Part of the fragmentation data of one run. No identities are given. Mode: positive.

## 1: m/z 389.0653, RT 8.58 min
116.969 [378]; 134.978 [40]; 195.036 [999]; 371.054 [186]; 389.064 [57]

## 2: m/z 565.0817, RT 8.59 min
116.968 [38]; 195.035 [258]; 268.946 [36]; 310.997 [57]; 329.006 [145]; 371.053 [999]; 565.082 [97]

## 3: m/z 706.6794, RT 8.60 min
58.890 [12]; 59.064 [130]; 184.073 [13]; 262.252 [21]; 280.258 [19]; 333.286 [46]; 339.281 [9]; 547.461 [26]; 573.491 [15]; 671.610 [21]; 688.665 [13]; 689.568 [21]; 704.424 [13]; 706.679 [999]

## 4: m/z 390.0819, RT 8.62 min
116.969 [468]; 117.972 [230]; 134.978 [58]; 135.982 [30]; 152.992 [35]; 195.036 [825]; 196.040 [999]; 372.055 [338]

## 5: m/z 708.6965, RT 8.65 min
59.064 [134]; 59.075 [50]; 184.076 [28]; 551.337 [96]; 663.443 [79]; 708.693 [999]

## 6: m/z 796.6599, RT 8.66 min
184.072 [146]; 497.383 [142]; 512.415 [88]; 523.396 [220]; 530.427 [358]; 540.450 [163]; 558.462 [397]; 577.514 [137]; 658.608 [60]; 736.621 [75]; 737.564 [64]; 747.488 [117]; 747.607 [133]; 796.671 [999]

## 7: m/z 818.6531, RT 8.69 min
184.073 [800]; 195.034 [999]; 263.181 [137]; 383.363 [198]; 499.385 [432]; 534.401 [108]; 562.425 [148]; 595.474 [510]; 633.586 [365]; 758.489 [257]; 758.575 [571]; 759.531 [103]; 760.571 [284]; 800.562 [159]

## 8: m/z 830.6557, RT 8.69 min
116.969 [56]; 184.073 [87]; 195.036 [802]; 618.616 [33]; 830.658 [999]

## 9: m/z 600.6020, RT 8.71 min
250.254 [232]; 252.282 [91]; 264.270 [756]; 327.292 [46]; 598.723 [31]; 600.605 [999]

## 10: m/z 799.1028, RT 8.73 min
217.018 [542]; 411.046 [999]; 587.052 [181]; 605.074 [309]; 781.075 [87]; 799.100 [123]

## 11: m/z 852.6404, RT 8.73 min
217.019 [81]; 658.610 [999]; 793.622 [31]; 852.643 [415]

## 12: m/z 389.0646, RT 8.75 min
116.969 [352]; 134.979 [48]; 195.036 [999]; 371.055 [162]; 389.065 [55]

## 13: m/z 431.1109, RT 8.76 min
116.969 [180]; 195.035 [576]; 237.083 [999]; 431.112 [54]

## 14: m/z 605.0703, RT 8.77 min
217.018 [999]; 411.046 [985]; 587.043 [63]; 587.063 [111]; 605.063 [205]

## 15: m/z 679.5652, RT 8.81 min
59.064 [120]; 293.204 [30]; 623.384 [44]; 644.583 [133]; 679.568 [999]

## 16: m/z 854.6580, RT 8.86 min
184.073 [241]; 217.015 [99]; 660.625 [999]; 672.615 [123]; 672.634 [36]; 836.545 [77]; 854.659 [659]

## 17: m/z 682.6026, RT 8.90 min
252.270 [143]; 264.268 [869]; 282.277 [273]; 367.333 [260]; 383.302 [119]; 385.347 [565]; 409.326 [119]; 437.369 [86]; 523.466 [436]; 523.501 [122]; 614.635 [73]; 664.658 [213]; 664.684 [76]; 682.598 [999]

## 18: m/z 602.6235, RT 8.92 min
81.076 [33]; 252.266 [417]; 252.287 [39]; 262.248 [80]; 280.299 [382]; 584.584 [120]; 592.721 [30]; 602.621 [999]

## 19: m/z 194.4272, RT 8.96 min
112.937 [39]; 114.953 [136]; 116.969 [999]; 134.978 [67]; 135.047 [61]; 152.987 [45]

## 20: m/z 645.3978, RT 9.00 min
165.088 [48]; 450.989 [637]; 524.963 [601]; 626.989 [999]; 627.016 [188]

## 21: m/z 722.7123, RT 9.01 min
59.064 [143]; 369.358 [13]; 451.372 [13]; 646.635 [13]; 646.658 [9]; 664.656 [5]; 704.653 [9]; 720.400 [13]; 720.441 [7]; 722.711 [999]

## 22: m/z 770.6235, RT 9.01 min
161.133 [48]; 184.074 [58]; 473.365 [88]; 497.358 [30]; 499.377 [153]; 501.391 [24]; 525.404 [70]; 545.733 [25]; 547.469 [336]; 547.495 [90]; 688.643 [70]; 705.470 [28]; 712.362 [21]; 770.620 [999]

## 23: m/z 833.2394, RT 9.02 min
207.031 [20]; 221.084 [31]; 222.083 [32]; 267.008 [18]; 281.053 [61]; 282.051 [27]; 355.067 [133]; 356.073 [120]; 429.085 [18]; 430.086 [33]; 504.112 [51]; 578.120 [15]; 639.170 [43]; 833.238 [999]

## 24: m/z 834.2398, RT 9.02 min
184.073 [21]; 222.087 [26]; 281.051 [24]; 282.052 [28]; 341.035 [24]; 343.009 [32]; 355.072 [110]; 355.103 [17]; 356.076 [52]; 357.072 [108]; 429.107 [36]; 431.089 [15]; 503.100 [16]; 834.237 [999]

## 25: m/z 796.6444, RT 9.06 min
161.132 [51]; 184.074 [32]; 499.380 [81]; 501.393 [50]; 523.377 [56]; 525.393 [145]; 573.486 [544]; 796.639 [999]

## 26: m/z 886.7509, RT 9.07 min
573.491 [95]; 587.468 [72]; 589.478 [330]; 591.500 [72]; 599.500 [153]; 601.517 [38]; 613.484 [54]; 615.496 [80]; 686.636 [28]; 826.465 [30]; 851.714 [23]; 869.718 [63]; 883.945 [26]; 886.741 [999]

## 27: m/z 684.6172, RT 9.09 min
183.172 [29]; 316.193 [11]; 368.338 [12]; 383.311 [16]; 411.348 [309]; 429.089 [13]; 439.376 [312]; 467.405 [340]; 495.443 [174]; 523.466 [84]; 523.496 [39]; 551.507 [14]; 580.550 [15]; 684.612 [999]

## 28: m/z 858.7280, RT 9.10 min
116.968 [29]; 184.073 [120]; 195.036 [441]; 646.643 [22]; 763.509 [15]; 858.715 [999]

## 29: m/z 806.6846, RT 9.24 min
184.073 [609]; 519.440 [84]; 521.456 [85]; 547.469 [110]; 549.491 [93]; 575.504 [999]; 577.516 [46]; 603.534 [264]; 623.497 [110]; 721.467 [40]; 743.452 [98]; 747.494 [98]; 806.683 [739]

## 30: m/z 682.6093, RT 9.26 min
161.132 [51]; 367.337 [222]; 369.352 [999]; 385.350 [72]; 535.451 [31]; 622.310 [50]; 647.572 [353]; 682.607 [255]

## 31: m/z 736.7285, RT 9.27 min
431.279 [228]; 437.363 [444]; 439.376 [419]; 463.380 [569]; 465.394 [279]; 491.407 [169]; 521.453 [240]; 549.485 [169]; 575.497 [402]; 603.536 [172]; 683.564 [149]; 701.575 [456]; 718.605 [191]; 736.725 [999]

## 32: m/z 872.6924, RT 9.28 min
195.036 [999]; 527.404 [159]; 563.464 [266]; 573.488 [220]; 575.502 [220]; 577.515 [220]; 589.481 [186]; 590.480 [149]; 592.492 [99]; 592.513 [149]; 599.507 [175]; 616.502 [165]; 617.514 [101]; 855.739 [935]

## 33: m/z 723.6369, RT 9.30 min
59.066 [106]; 540.476 [36]; 591.387 [38]; 607.372 [51]; 663.442 [127]; 700.659 [123]; 723.637 [999]

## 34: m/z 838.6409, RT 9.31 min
184.073 [133]; 499.382 [145]; 501.395 [233]; 525.390 [165]; 527.413 [110]; 543.443 [150]; 575.502 [999]; 595.464 [117]; 599.501 [112]; 761.499 [305]; 773.538 [178]; 773.574 [156]; 820.557 [103]; 821.683 [151]

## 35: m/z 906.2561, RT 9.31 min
207.033 [13]; 221.084 [36]; 266.998 [11]; 281.052 [44]; 295.105 [15]; 341.018 [61]; 355.070 [129]; 400.986 [13]; 415.037 [16]; 429.088 [183]; 489.057 [9]; 503.108 [19]; 889.220 [11]; 906.258 [999]

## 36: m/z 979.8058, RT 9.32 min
59.070 [22]; 184.093 [10]; 784.570 [15]; 785.597 [60]; 785.628 [20]; 894.712 [16]; 919.566 [13]; 919.639 [16]; 921.750 [45]; 926.765 [15]; 926.801 [27]; 944.805 [10]; 976.722 [10]; 979.799 [999]

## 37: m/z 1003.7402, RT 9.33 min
195.040 [27]; 808.578 [194]; 809.586 [578]; 943.520 [150]; 1003.750 [999]

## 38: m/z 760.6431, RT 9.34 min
184.073 [999]; 185.076 [38]; 186.080 [31]; 487.381 [122]; 501.394 [55]; 537.488 [282]; 577.515 [185]; 743.613 [31]; 758.175 [104]; 760.637 [468]

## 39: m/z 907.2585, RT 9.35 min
281.064 [16]; 282.040 [33]; 296.109 [17]; 341.017 [53]; 355.070 [81]; 356.064 [39]; 429.089 [121]; 430.087 [115]; 504.118 [44]; 652.150 [56]; 808.563 [28]; 893.710 [100]; 893.739 [72]; 907.254 [999]

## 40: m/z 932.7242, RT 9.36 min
601.514 [126]; 604.539 [252]; 605.541 [168]; 621.487 [776]; 621.517 [164]; 623.488 [320]; 623.512 [171]; 631.487 [322]; 633.513 [86]; 647.513 [130]; 649.511 [999]; 915.701 [207]; 915.767 [155]; 929.741 [156]

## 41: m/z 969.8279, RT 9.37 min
184.073 [142]; 184.097 [8]; 195.038 [24]; 685.562 [13]; 685.583 [32]; 687.515 [19]; 966.645 [18]; 969.830 [999]

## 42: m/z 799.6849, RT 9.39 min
161.132 [63]; 184.074 [138]; 499.378 [74]; 500.379 [121]; 501.391 [110]; 502.397 [181]; 525.395 [150]; 526.398 [297]; 527.408 [106]; 528.417 [272]; 575.502 [405]; 576.506 [999]; 578.524 [302]; 797.133 [68]

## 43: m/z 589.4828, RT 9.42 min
195.037 [56]; 201.043 [298]; 219.053 [59]; 277.214 [211]; 395.075 [882]; 395.098 [40]; 589.480 [999]

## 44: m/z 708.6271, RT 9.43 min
295.228 [999]; 317.208 [666]; 369.343 [479]; 369.367 [239]

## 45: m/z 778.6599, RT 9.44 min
209.013 [48]; 221.048 [161]; 237.040 [53]; 461.290 [68]; 473.329 [345]; 489.316 [42]; 491.339 [58]; 701.558 [35]; 725.618 [150]; 731.608 [81]; 743.621 [999]; 761.636 [64]; 778.663 [912]

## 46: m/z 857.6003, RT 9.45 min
116.969 [45]; 195.036 [999]; 774.549 [81]; 857.593 [849]

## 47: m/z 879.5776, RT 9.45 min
184.074 [36]; 184.081 [109]; 317.205 [71]; 576.510 [96]; 577.554 [32]; 589.485 [259]; 685.413 [140]; 685.451 [297]; 685.547 [999]; 685.566 [135]; 685.579 [35]; 794.653 [188]; 879.576 [684]

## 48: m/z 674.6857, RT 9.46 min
252.259 [21]; 252.276 [42]; 264.265 [286]; 278.282 [44]; 292.302 [259]; 656.676 [152]; 674.679 [999]

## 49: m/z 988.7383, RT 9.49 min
617.472 [82]; 643.466 [164]; 655.234 [54]; 669.488 [239]; 793.641 [74]; 794.580 [153]; 794.615 [98]; 794.638 [276]; 907.517 [329]; 919.712 [212]; 923.565 [64]; 953.593 [162]; 971.620 [190]; 988.736 [999]

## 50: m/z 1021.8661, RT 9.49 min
184.073 [166]; 195.033 [19]; 621.478 [12]; 692.462 [25]; 693.473 [11]; 719.443 [11]; 719.482 [18]; 741.637 [25]; 767.644 [12]; 919.526 [12]; 939.698 [12]; 961.665 [28]; 1018.482 [13]; 1021.862 [999]

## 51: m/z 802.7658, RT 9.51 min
184.074 [168]; 505.424 [207]; 507.439 [189]; 520.505 [269]; 522.525 [202]; 545.455 [70]; 559.472 [75]; 585.487 [75]; 599.499 [108]; 601.520 [67]; 784.581 [325]; 784.755 [203]; 785.658 [115]; 802.763 [999]

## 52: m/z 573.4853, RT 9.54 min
95.087 [11]; 116.968 [19]; 119.083 [6]; 195.034 [193]; 573.485 [999]

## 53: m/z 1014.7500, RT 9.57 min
184.072 [12]; 385.271 [23]; 621.479 [17]; 643.450 [15]; 669.490 [138]; 695.506 [81]; 795.679 [14]; 820.653 [41]; 871.743 [11]; 945.696 [114]; 945.746 [14]; 954.633 [24]; 970.618 [12]; 1014.755 [999]

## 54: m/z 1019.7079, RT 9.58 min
195.036 [39]; 196.036 [10]; 691.469 [33]; 795.617 [12]; 795.645 [27]; 825.747 [45]; 959.396 [9]; 1019.709 [999]

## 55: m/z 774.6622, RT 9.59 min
161.131 [38]; 184.071 [88]; 473.360 [19]; 496.446 [32]; 501.394 [222]; 501.419 [25]; 546.462 [30]; 551.499 [376]; 573.485 [14]; 575.504 [14]; 756.550 [91]; 774.665 [999]

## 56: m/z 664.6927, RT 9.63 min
268.294 [91]; 296.333 [358]; 370.372 [72]; 383.353 [97]; 396.412 [99]; 495.266 [110]; 496.277 [179]; 552.334 [145]; 608.407 [290]; 629.536 [433]; 646.688 [268]; 646.720 [95]; 647.566 [142]; 664.690 [999]

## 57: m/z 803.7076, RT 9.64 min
184.072 [182]; 221.048 [241]; 264.271 [124]; 473.327 [242]; 505.424 [109]; 521.511 [155]; 522.526 [183]; 523.528 [271]; 601.520 [124]; 602.518 [271]; 743.619 [827]; 785.583 [289]; 785.668 [425]; 785.753 [999]

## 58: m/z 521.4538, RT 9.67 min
69.074 [23]; 95.090 [60]; 137.131 [24]; 193.211 [10]; 195.034 [38]; 265.272 [101]; 281.048 [67]; 519.780 [31]; 521.451 [999]

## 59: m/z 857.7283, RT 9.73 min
59.065 [47]; 195.034 [52]; 337.273 [35]; 543.441 [41]; 545.452 [225]; 547.472 [255]; 571.470 [126]; 573.474 [30]; 597.485 [189]; 599.498 [43]; 601.521 [32]; 792.547 [53]; 840.705 [31]; 857.723 [999]

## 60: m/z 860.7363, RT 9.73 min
313.273 [30]; 547.470 [73]; 549.487 [448]; 551.503 [557]; 573.482 [96]; 575.500 [134]; 575.534 [23]; 577.514 [159]; 587.468 [36]; 825.723 [19]; 843.702 [162]; 857.940 [32]; 860.728 [999]

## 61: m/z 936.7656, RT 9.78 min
591.502 [47]; 601.507 [103]; 615.492 [19]; 621.497 [34]; 623.500 [170]; 625.520 [136]; 627.534 [99]; 649.512 [103]; 649.536 [52]; 651.534 [35]; 846.550 [20]; 864.552 [20]; 919.720 [66]; 936.767 [999]

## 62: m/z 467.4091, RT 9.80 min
81.071 [19]; 95.089 [41]; 109.100 [43]; 116.967 [135]; 467.409 [999]

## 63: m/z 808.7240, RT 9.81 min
184.073 [823]; 493.426 [453]; 495.437 [336]; 519.440 [416]; 521.457 [816]; 547.473 [810]; 549.485 [295]; 575.498 [429]; 575.526 [132]; 603.531 [124]; 625.524 [126]; 749.498 [138]; 806.047 [143]; 808.731 [999]

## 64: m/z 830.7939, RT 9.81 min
533.456 [898]; 535.470 [999]; 545.453 [300]; 547.472 [158]; 548.539 [197]; 549.487 [220]; 550.555 [143]; 559.471 [725]; 561.485 [199]; 571.470 [614]; 573.484 [594]; 585.485 [312]; 599.500 [333]; 813.694 [534]

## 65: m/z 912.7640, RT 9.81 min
339.292 [19]; 575.504 [44]; 577.516 [185]; 599.501 [24]; 601.515 [495]; 603.531 [466]; 613.480 [43]; 625.517 [44]; 877.728 [19]; 895.736 [147]; 912.758 [999]

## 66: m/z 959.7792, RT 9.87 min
59.065 [51]; 597.487 [24]; 619.466 [24]; 621.486 [14]; 639.529 [18]; 874.697 [125]; 899.704 [345]; 901.719 [43]; 956.750 [20]; 959.774 [999]

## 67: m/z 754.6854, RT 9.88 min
467.404 [112]; 481.424 [480]; 481.453 [22]; 495.436 [363]; 495.477 [15]; 509.454 [270]; 509.496 [15]; 523.470 [50]; 523.481 [140]; 537.484 [301]; 537.517 [16]; 551.507 [62]; 565.513 [40]; 754.686 [999]

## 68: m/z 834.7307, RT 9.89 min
59.064 [19]; 184.073 [191]; 277.213 [17]; 278.291 [15]; 548.483 [16]; 554.473 [37]; 574.487 [61]; 577.504 [21]; 579.516 [27]; 589.476 [16]; 605.565 [16]; 606.545 [22]; 832.029 [19]; 834.723 [999]

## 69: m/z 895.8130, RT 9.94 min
285.221 [70]; 573.488 [198]; 574.490 [334]; 575.502 [565]; 576.506 [999]; 595.469 [55]; 596.475 [100]; 597.486 [130]; 598.490 [245]; 621.487 [100]; 622.489 [242]; 623.501 [85]; 624.505 [191]; 878.730 [470]

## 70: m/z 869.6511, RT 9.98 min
523.470 [778]; 524.474 [999]; 547.470 [83]; 549.487 [123]; 550.494 [157]; 573.483 [140]; 575.500 [91]; 595.472 [117]; 596.478 [319]; 599.510 [82]; 601.516 [94]; 602.518 [133]; 624.505 [261]; 852.712 [224]

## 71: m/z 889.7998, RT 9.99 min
262.253 [44]; 264.269 [45]; 575.503 [75]; 576.508 [96]; 577.516 [610]; 578.520 [999]; 579.527 [56]; 585.582 [52]; 601.517 [57]; 602.525 [106]; 604.546 [88]; 616.499 [79]; 871.858 [49]; 872.739 [230]

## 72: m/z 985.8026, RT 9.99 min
621.483 [49]; 889.700 [59]; 900.709 [999]; 903.711 [48]; 925.566 [48]; 925.721 [571]; 927.709 [111]; 927.741 [133]; 985.803 [769]

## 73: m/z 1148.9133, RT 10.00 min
570.408 [42]; 579.534 [407]; 720.549 [178]; 720.591 [45]; 748.723 [48]; 751.435 [17]; 773.442 [21]; 775.438 [21]; 875.730 [36]; 926.726 [14]; 986.942 [19]; 1085.698 [25]; 1088.712 [75]; 1148.919 [999]

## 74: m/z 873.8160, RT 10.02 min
572.474 [94]; 573.481 [257]; 574.488 [599]; 575.494 [906]; 576.500 [999]; 577.508 [588]; 578.510 [466]; 598.489 [274]; 599.492 [509]; 600.497 [665]; 601.507 [358]; 602.511 [322]; 838.723 [102]; 856.735 [904]

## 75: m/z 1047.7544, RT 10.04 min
116.969 [73]; 195.035 [999]; 573.490 [72]; 573.675 [37]; 575.500 [643]; 599.501 [93]; 601.515 [214]; 621.483 [133]; 623.500 [231]; 647.500 [186]; 649.513 [96]; 902.734 [38]; 903.730 [37]; 1047.752 [987]

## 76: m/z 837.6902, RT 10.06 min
184.075 [8]; 265.256 [9]; 521.452 [129]; 523.475 [23]; 547.469 [82]; 549.484 [149]; 557.452 [8]; 559.477 [7]; 575.498 [143]; 577.520 [20]; 581.449 [13]; 583.477 [16]; 603.531 [42]; 837.689 [999]

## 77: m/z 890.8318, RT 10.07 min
262.253 [54]; 575.500 [387]; 577.514 [193]; 591.495 [91]; 601.516 [51]; 603.531 [999]; 608.601 [47]; 610.589 [61]; 872.843 [35]; 873.744 [46]; 890.823 [539]

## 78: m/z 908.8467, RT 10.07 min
561.487 [93]; 563.501 [111]; 575.502 [999]; 587.502 [213]; 589.516 [552]; 597.486 [148]; 599.497 [263]; 601.518 [180]; 609.487 [147]; 611.501 [487]; 623.502 [150]; 635.503 [458]; 890.732 [117]; 891.740 [590]

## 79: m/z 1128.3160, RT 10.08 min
221.083 [41]; 281.049 [59]; 295.099 [26]; 341.015 [42]; 351.222 [15]; 355.070 [115]; 429.085 [95]; 651.145 [14]; 669.478 [26]; 671.503 [18]; 951.739 [306]; 1095.280 [26]; 1111.285 [24]; 1128.306 [999]

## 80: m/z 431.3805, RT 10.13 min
116.968 [262]; 134.979 [44]; 165.090 [33]; 195.036 [773]; 237.083 [999]; 431.382 [221]

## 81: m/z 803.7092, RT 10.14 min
184.071 [65]; 221.054 [40]; 313.278 [28]; 473.326 [35]; 473.426 [47]; 521.467 [55]; 523.470 [191]; 547.465 [183]; 549.489 [113]; 575.510 [148]; 743.635 [117]; 785.681 [195]; 785.720 [30]; 803.710 [999]

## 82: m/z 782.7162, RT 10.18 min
184.072 [999]; 495.445 [61]; 496.338 [62]; 509.230 [62]; 509.453 [246]; 509.487 [125]; 523.468 [166]; 537.490 [214]; 537.508 [80]; 565.513 [148]; 599.515 [51]; 602.516 [68]; 723.464 [56]; 782.724 [530]

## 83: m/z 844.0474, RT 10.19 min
165.099 [510]; 237.242 [178]; 262.252 [281]; 264.271 [188]; 299.252 [301]; 427.360 [240]; 563.415 [963]; 563.502 [275]; 577.415 [139]; 579.435 [558]; 589.531 [422]; 825.738 [499]; 826.712 [999]; 840.704 [839]

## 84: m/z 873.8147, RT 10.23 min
261.221 [48]; 573.486 [295]; 574.490 [502]; 575.501 [661]; 576.504 [999]; 577.516 [222]; 578.520 [400]; 599.501 [513]; 600.505 [948]; 601.517 [151]; 602.520 [308]; 838.735 [91]; 856.745 [580]; 870.996 [57]

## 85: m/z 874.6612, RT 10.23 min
573.485 [145]; 574.490 [388]; 575.499 [713]; 576.505 [999]; 577.510 [961]; 578.520 [337]; 579.524 [276]; 599.501 [240]; 600.505 [781]; 601.510 [860]; 602.521 [210]; 603.524 [230]; 856.745 [99]; 857.748 [625]

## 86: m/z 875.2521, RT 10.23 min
573.488 [102]; 574.489 [351]; 575.495 [650]; 576.505 [835]; 577.510 [999]; 578.521 [314]; 579.524 [330]; 599.501 [175]; 600.506 [676]; 601.509 [950]; 602.521 [160]; 603.524 [217]; 839.737 [93]; 857.747 [640]

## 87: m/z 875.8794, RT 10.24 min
574.489 [235]; 575.496 [518]; 576.503 [857]; 577.509 [999]; 578.514 [913]; 579.524 [308]; 580.528 [226]; 600.504 [389]; 601.509 [806]; 602.515 [832]; 603.525 [212]; 604.530 [216]; 840.742 [98]; 858.751 [724]

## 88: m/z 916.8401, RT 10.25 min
263.238 [94]; 264.268 [89]; 265.253 [83]; 339.291 [78]; 575.505 [304]; 577.523 [81]; 599.500 [740]; 601.517 [801]; 603.529 [653]; 605.553 [199]; 625.518 [225]; 881.759 [209]; 898.851 [119]; 916.844 [999]

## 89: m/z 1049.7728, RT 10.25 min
116.969 [80]; 195.036 [999]; 575.509 [55]; 916.730 [174]; 1049.773 [878]

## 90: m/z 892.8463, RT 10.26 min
262.253 [186]; 264.268 [59]; 549.490 [21]; 575.503 [41]; 577.516 [289]; 603.533 [21]; 605.552 [38]; 612.504 [20]; 612.605 [201]; 619.528 [30]; 866.728 [47]; 874.861 [21]; 889.915 [19]; 892.843 [999]

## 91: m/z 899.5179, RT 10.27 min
575.502 [175]; 576.505 [101]; 577.516 [109]; 597.486 [112]; 599.503 [999]; 600.504 [623]; 601.518 [946]; 602.521 [601]; 603.534 [490]; 604.538 [286]; 625.518 [244]; 626.523 [139]; 881.758 [425]; 882.759 [530]

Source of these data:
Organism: Homo sapiens
Method: QTOF positive mode
Material: plasma
Data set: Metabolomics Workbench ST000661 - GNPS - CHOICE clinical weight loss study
